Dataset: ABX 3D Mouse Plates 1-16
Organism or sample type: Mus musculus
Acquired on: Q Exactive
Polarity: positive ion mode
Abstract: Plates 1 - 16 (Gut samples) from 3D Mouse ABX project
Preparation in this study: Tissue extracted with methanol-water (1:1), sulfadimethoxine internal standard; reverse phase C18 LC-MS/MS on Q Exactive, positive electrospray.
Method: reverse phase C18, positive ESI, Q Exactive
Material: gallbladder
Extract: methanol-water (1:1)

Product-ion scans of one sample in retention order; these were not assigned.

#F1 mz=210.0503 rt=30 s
94.0652 5
187.9162 34
205.9279 30
206.8318 5
210.0503 100

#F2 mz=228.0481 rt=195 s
51.9083 5
86.0968 13
88.0760 11
116.9828 6
228.0478 100

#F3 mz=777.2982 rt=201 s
224.1069 27
241.1342 6
255.1129 100
256.1167 5
267.1143 5
283.1081 17
284.1293 6
285.1226 26
299.1384 18
300.1462 6
301.1182 68
301.1548 46
393.1459 15
411.1562 6

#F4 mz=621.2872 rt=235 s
126.0220 100
335.2356 12
353.2504 11
460.2490 5
478.2611 14
496.2748 21

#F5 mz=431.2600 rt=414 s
68.8862 5
113.0000 55
127.1122 8
169.0264 100
169.1935 7
184.9134 7
216.8395 7
232.9121 7
256.1502 8
311.2948 30
400.0671 8

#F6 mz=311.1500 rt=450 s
131.0002 37
143.0003 28
145.0153 12
157.0161 21
167.0366 12
170.9952 19
171.0314 12
174.9902 56
181.0522 14
185.0110 49
189.0057 100
195.0678 10
199.0265 24
203.0213 43

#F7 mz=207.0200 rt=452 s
115.9642 100
116.9722 6
133.9747 38
165.9907 6
184.0016 10

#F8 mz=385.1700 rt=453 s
131.0000 16
140.9845 35
142.9999 18
169.0162 15
170.9951 18
174.9900 47
185.0109 23
189.0058 95
203.0211 22
209.0112 25
211.0270 21
215.0209 20
249.0424 15
385.1675 100

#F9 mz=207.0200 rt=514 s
115.9642 100
116.9721 6
133.9747 37
165.9912 7
184.0014 10

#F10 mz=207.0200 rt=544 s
115.9642 100
116.9726 6
133.9747 38
156.9906 4
165.9911 6
184.0018 13

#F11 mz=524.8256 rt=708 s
157.9640 4
184.8894 100
252.8768 86
320.8630 41

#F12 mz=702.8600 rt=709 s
90.9767 47
91.9297 6
140.0636 4
158.9644 58
184.0737 10
226.9516 100
238.0936 4
353.8021 6
437.7094 4
486.7220 4

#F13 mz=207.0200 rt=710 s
115.9642 100
116.9722 5
133.9747 36
165.9912 7
184.0017 11
